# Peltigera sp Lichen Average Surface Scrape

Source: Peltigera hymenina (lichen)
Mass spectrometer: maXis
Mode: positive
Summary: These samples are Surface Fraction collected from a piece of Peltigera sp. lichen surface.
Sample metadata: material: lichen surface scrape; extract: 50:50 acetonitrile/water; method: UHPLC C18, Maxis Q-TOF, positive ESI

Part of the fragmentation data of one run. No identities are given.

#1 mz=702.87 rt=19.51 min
84.90 = 18
133.05 = 20
143.77 = 19
158.97 = 83
160.34 = 17
226.95 = 96
227.96 = 27
279.26 = 17
294.94 = 26
327.26 = 16
344.30 = 19
355.06 = 17
362.92 = 31
363.25 = 23
371.09 = 18
376.70 = 16
426.51 = 18
430.91 = 100
431.92 = 23
433.04 = 18
487.29 = 19
489.91 = 17
498.90 = 38
499.92 = 16
535.48 = 16
566.90 = 30
621.76 = 18
637.52 = 19
662.58 = 17
672.91 = 18
685.60 = 22
687.64 = 29
688.57 = 18
699.60 = 16
700.49 = 18
702.58 = 21

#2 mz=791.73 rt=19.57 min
125.11 = 1
155.50 = 1
156.23 = 1
158.96 = 1
163.02 = 1
180.00 = 1
223.29 = 1
226.95 = 6
261.14 = 1
270.98 = 1
301.22 = 1
345.03 = 1
362.93 = 1
363.25 = 2
379.30 = 1
380.33 = 1
381.31 = 2
430.92 = 2
455.27 = 2
455.31 = 2
461.42 = 1
539.97 = 1
541.42 = 1
583.96 = 1
643.29 = 1
717.54 = 1
734.91 = 1
787.61 = 1
788.61 = 1
789.59 = 2
789.71 = 3
791.45 = 2
791.62 = 2
791.72 = 100
791.87 = 2
792.12 = 1

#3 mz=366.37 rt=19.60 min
51.76 = 8
52.26 = 7
56.75 = 8
92.27 = 10
111.11 = 7
113.10 = 9
123.11 = 8
125.09 = 8
135.12 = 8
139.03 = 9
143.04 = 7
149.13 = 8
158.08 = 7
159.96 = 8
170.06 = 8
177.16 = 9
195.18 = 9
209.22 = 8
216.92 = 8
237.22 = 8
239.15 = 7
240.07 = 9
240.23 = 13
241.23 = 8
268.26 = 7
275.26 = 7
301.21 = 9
321.09 = 8
331.34 = 9
332.34 = 15
333.07 = 9
349.35 = 32
350.35 = 7
363.24 = 7
364.39 = 9
366.37 = 100

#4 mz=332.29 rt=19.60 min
98.53 = 9
120.09 = 8
124.92 = 7
129.99 = 10
155.43 = 7
183.84 = 7
197.98 = 6
201.04 = 10
265.97 = 11
289.15 = 8
294.11 = 8
304.90 = 8
330.27 = 8
332.22 = 13
332.29 = 100

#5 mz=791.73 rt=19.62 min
91.99 = 2
100.45 = 2
123.00 = 2
130.16 = 2
158.96 = 2
163.79 = 2
176.95 = 2
186.81 = 2
218.92 = 2
222.96 = 2
226.96 = 7
235.21 = 2
299.77 = 2
315.23 = 3
329.85 = 2
359.49 = 3
362.93 = 3
371.17 = 2
376.31 = 2
379.31 = 3
381.29 = 2
385.23 = 2
401.95 = 2
406.17 = 2
427.27 = 2
481.36 = 2
539.45 = 2
711.38 = 2
723.50 = 2
733.66 = 2
785.98 = 2
787.70 = 3
789.59 = 3
789.69 = 3
791.62 = 3
791.72 = 100

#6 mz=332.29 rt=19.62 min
45.22 = 8
62.47 = 8
93.33 = 11
129.99 = 7
138.94 = 9
142.86 = 8
197.97 = 9
217.98 = 9
222.12 = 8
225.79 = 9
250.64 = 11
262.48 = 10
266.96 = 8
270.19 = 9
277.48 = 10
286.72 = 8
317.29 = 7
329.24 = 8
330.26 = 11
332.29 = 100

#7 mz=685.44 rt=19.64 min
103.03 = 2
154.48 = 2
158.97 = 2
226.95 = 5
263.17 = 2
294.94 = 2
329.09 = 2
345.14 = 2
362.92 = 2
373.10 = 2
382.33 = 2
405.16 = 2
522.14 = 2
533.21 = 2
533.49 = 2
588.44 = 2
618.45 = 2
623.53 = 2
647.96 = 2
651.29 = 2
664.45 = 2
665.81 = 2
666.49 = 2
666.60 = 2
667.56 = 3
675.21 = 2
682.57 = 2
683.31 = 2
683.44 = 3
683.49 = 3
683.55 = 2
685.35 = 2
685.44 = 100
685.56 = 3
685.61 = 2
685.64 = 2

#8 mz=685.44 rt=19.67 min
177.61 = 2
200.95 = 2
226.95 = 3
265.97 = 2
281.27 = 2
322.20 = 2
331.26 = 2
332.30 = 2
381.30 = 2
386.29 = 2
401.37 = 2
410.96 = 2
415.20 = 2
430.92 = 3
461.26 = 2
469.91 = 2
528.04 = 2
650.45 = 2
650.92 = 3
651.94 = 2
661.39 = 2
667.60 = 2
671.64 = 3
672.62 = 2
678.44 = 2
680.30 = 2
681.47 = 2
682.00 = 2
682.12 = 2
683.10 = 2
683.43 = 3
683.49 = 2
683.61 = 2
685.44 = 100
685.57 = 2
685.72 = 2

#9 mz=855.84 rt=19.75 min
125.49 = 7
158.96 = 7
163.99 = 6
190.14 = 7
193.01 = 5
193.17 = 6
226.95 = 31
233.84 = 5
243.93 = 5
298.51 = 6
308.88 = 5
315.16 = 5
356.93 = 5
359.46 = 5
362.92 = 6
383.22 = 6
401.26 = 5
430.90 = 10
441.30 = 100
441.87 = 6
442.30 = 9
443.15 = 7
446.89 = 5
469.93 = 5
482.36 = 7
487.35 = 6
498.89 = 6
515.41 = 5
524.35 = 5
566.88 = 10
583.90 = 5
719.87 = 6
852.56 = 7
853.57 = 7
855.66 = 10
855.73 = 6

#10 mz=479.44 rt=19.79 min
99.09 = 9
125.11 = 10
137.13 = 8
147.37 = 9
167.07 = 8
168.06 = 10
172.16 = 9
173.02 = 9
217.11 = 13
225.14 = 10
226.15 = 8
247.23 = 10
250.50 = 8
313.43 = 8
321.32 = 26
322.32 = 15
326.66 = 11
336.27 = 11
341.26 = 8
346.18 = 9
359.18 = 9
405.37 = 13
421.36 = 24
422.36 = 9
425.31 = 9
441.16 = 9
441.20 = 9
441.30 = 64
442.30 = 17
460.39 = 8
461.43 = 38
462.43 = 12
463.43 = 19
477.43 = 9
479.21 = 9
479.44 = 100

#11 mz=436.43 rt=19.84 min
81.17 = 8
97.05 = 10
99.06 = 15
143.12 = 10
147.80 = 11
160.97 = 8
182.24 = 11
183.15 = 9
184.89 = 20
213.29 = 8
272.73 = 10
283.28 = 10
296.66 = 9
301.30 = 31
303.04 = 10
317.09 = 10
317.28 = 9
318.29 = 9
319.35 = 10
326.13 = 8
330.23 = 9
339.35 = 30
340.35 = 14
357.36 = 100
358.35 = 18
359.37 = 12
362.95 = 8
371.16 = 10
372.19 = 10
375.36 = 12
383.29 = 9
413.42 = 13
421.37 = 17
427.13 = 10
434.43 = 8
436.44 = 30

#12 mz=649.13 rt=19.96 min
61.64 = 9
184.88 = 8
200.95 = 9
203.84 = 8
217.10 = 9
226.95 = 15
242.92 = 9
256.96 = 9
306.90 = 8
311.92 = 8
362.92 = 13
366.51 = 12
374.87 = 8
379.90 = 10
441.30 = 13
442.86 = 10
459.86 = 9
467.92 = 8
490.36 = 10
492.45 = 9
498.93 = 10
525.02 = 8
529.09 = 9
606.37 = 10
612.49 = 10
628.59 = 9
629.58 = 13
630.57 = 8
632.45 = 9
645.49 = 9
646.38 = 10
646.61 = 10
647.44 = 13
647.57 = 14
648.73 = 10
649.12 = 100

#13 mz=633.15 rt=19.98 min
86.42 = 7
117.96 = 9
155.30 = 7
158.18 = 7
158.96 = 37
161.01 = 8
226.95 = 100
227.95 = 8
255.01 = 7
268.63 = 9
293.51 = 7
294.93 = 15
301.07 = 8
306.91 = 8
356.05 = 7
361.90 = 7
362.93 = 47
372.11 = 8
378.89 = 7
430.91 = 60
431.90 = 12
476.84 = 8
498.89 = 26
514.38 = 8
566.86 = 16
595.00 = 7
614.57 = 9
615.58 = 7
631.10 = 7
631.33 = 7
631.43 = 15
631.51 = 10
633.08 = 8
633.15 = 94
633.41 = 12
633.43 = 17

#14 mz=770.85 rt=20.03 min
61.36 = 9
108.08 = 9
109.07 = 16
112.77 = 10
113.07 = 12
114.14 = 12
158.96 = 39
159.84 = 10
160.97 = 11
199.26 = 9
200.95 = 9
217.55 = 9
226.95 = 100
242.92 = 9
244.92 = 9
362.92 = 35
365.03 = 12
369.12 = 10
392.98 = 10
424.33 = 10
425.12 = 10
430.91 = 42
431.93 = 10
457.27 = 10
498.90 = 38
548.97 = 11
566.89 = 49
567.27 = 11
628.21 = 9
631.09 = 9
631.53 = 9
634.88 = 23
702.88 = 13
770.50 = 9
770.68 = 10
771.08 = 10

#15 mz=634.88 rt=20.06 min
74.24 = 8
106.95 = 10
126.92 = 10
152.22 = 11
158.96 = 25
183.38 = 8
188.88 = 9
222.15 = 9
224.32 = 12
226.95 = 100
227.96 = 9
228.95 = 9
242.62 = 10
248.08 = 11
265.96 = 8
270.01 = 10
291.88 = 10
301.21 = 10
315.67 = 8
353.13 = 9
354.33 = 8
362.93 = 59
363.93 = 15
430.92 = 42
431.92 = 22
498.90 = 24
510.84 = 8
556.87 = 8
566.88 = 10
590.51 = 10
595.96 = 9
614.54 = 10
631.43 = 19
632.44 = 20
633.14 = 10
633.23 = 9

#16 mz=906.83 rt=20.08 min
81.61 = 12
83.15 = 11
129.99 = 12
145.41 = 11
150.85 = 9
158.96 = 19
179.08 = 10
226.95 = 100
227.26 = 9
227.95 = 11
228.95 = 11
242.92 = 12
297.70 = 11
319.35 = 9
362.92 = 33
430.91 = 17
451.40 = 10
461.42 = 8
498.89 = 19
499.90 = 11
566.73 = 12
566.89 = 13
634.88 = 22
702.87 = 25
704.78 = 9
767.92 = 9
770.84 = 27
771.08 = 9
771.83 = 9
776.85 = 11
796.75 = 11
838.81 = 20
839.35 = 11
903.80 = 15
906.81 = 10
906.86 = 12

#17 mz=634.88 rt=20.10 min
72.21 = 7
93.05 = 7
158.96 = 24
159.97 = 8
162.74 = 7
186.91 = 8
201.83 = 7
226.95 = 100
227.96 = 17
265.52 = 8
281.24 = 8
294.94 = 16
330.59 = 7
343.16 = 7
354.59 = 8
357.80 = 10
362.49 = 7
362.92 = 80
363.93 = 15
379.29 = 7
407.33 = 8
430.91 = 75
432.90 = 10
442.88 = 7
460.93 = 7
498.90 = 28
499.37 = 9
566.89 = 7
589.70 = 11
612.37 = 9
631.55 = 11
631.61 = 13
632.45 = 15
632.57 = 8
633.14 = 9
634.87 = 13

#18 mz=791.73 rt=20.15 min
106.95 = 7
159.96 = 7
196.10 = 7
217.10 = 6
226.95 = 15
248.15 = 6
265.95 = 10
270.67 = 7
288.92 = 12
323.93 = 7
356.92 = 6
362.92 = 7
370.55 = 6
379.30 = 6
407.19 = 6
434.91 = 9
504.82 = 6
537.48 = 6
539.45 = 10
540.43 = 6
541.43 = 7
546.96 = 8
579.52 = 6
585.51 = 7
586.95 = 6
712.91 = 6
749.78 = 7
763.69 = 6
771.72 = 6
788.50 = 7
788.66 = 7
789.45 = 7
789.60 = 6
789.70 = 8
791.55 = 6
791.72 = 100

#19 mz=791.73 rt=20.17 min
100.16 = 7
128.14 = 6
131.16 = 6
133.10 = 6
186.07 = 6
220.93 = 6
226.96 = 7
288.93 = 6
289.92 = 7
289.94 = 8
308.53 = 6
337.11 = 7
350.89 = 5
377.30 = 5
379.32 = 10
380.32 = 5
381.28 = 7
404.93 = 6
407.36 = 6
408.91 = 7
410.29 = 6
438.77 = 7
463.41 = 5
464.89 = 5
542.41 = 6
565.32 = 6
654.72 = 6
675.42 = 6
707.94 = 6
743.42 = 6
747.40 = 6
748.40 = 7
749.74 = 6
758.22 = 6
789.70 = 6
791.72 = 100

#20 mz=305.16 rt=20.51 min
54.75 = 4
142.62 = 5
143.86 = 8
149.94 = 4
162.88 = 4
172.86 = 8
176.86 = 6
180.89 = 5
185.69 = 4
187.20 = 4
189.87 = 6
190.87 = 13
205.17 = 5
208.88 = 8
224.88 = 5
227.87 = 5
234.88 = 4
235.30 = 5
240.37 = 6
245.00 = 5
246.03 = 6
252.87 = 10
255.89 = 4
262.86 = 26
263.86 = 5
263.90 = 6
264.85 = 5
271.89 = 5
275.24 = 6
277.15 = 5
279.87 = 6
280.87 = 37
281.88 = 6
294.91 = 5
298.88 = 5
305.16 = 100

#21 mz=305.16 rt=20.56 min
45.09 = 7
56.26 = 8
58.05 = 6
59.14 = 6
64.04 = 6
75.94 = 6
90.24 = 6
105.22 = 7
145.62 = 6
160.81 = 8
182.40 = 6
189.88 = 10
190.87 = 9
194.25 = 6
198.90 = 7
200.87 = 6
208.43 = 6
208.88 = 9
225.89 = 6
226.90 = 8
234.86 = 6
238.27 = 8
244.14 = 7
244.99 = 6
245.89 = 9
255.38 = 6
257.03 = 8
260.85 = 7
262.86 = 18
262.93 = 6
263.86 = 7
263.91 = 8
280.86 = 20
298.87 = 7
305.16 = 100
305.21 = 7
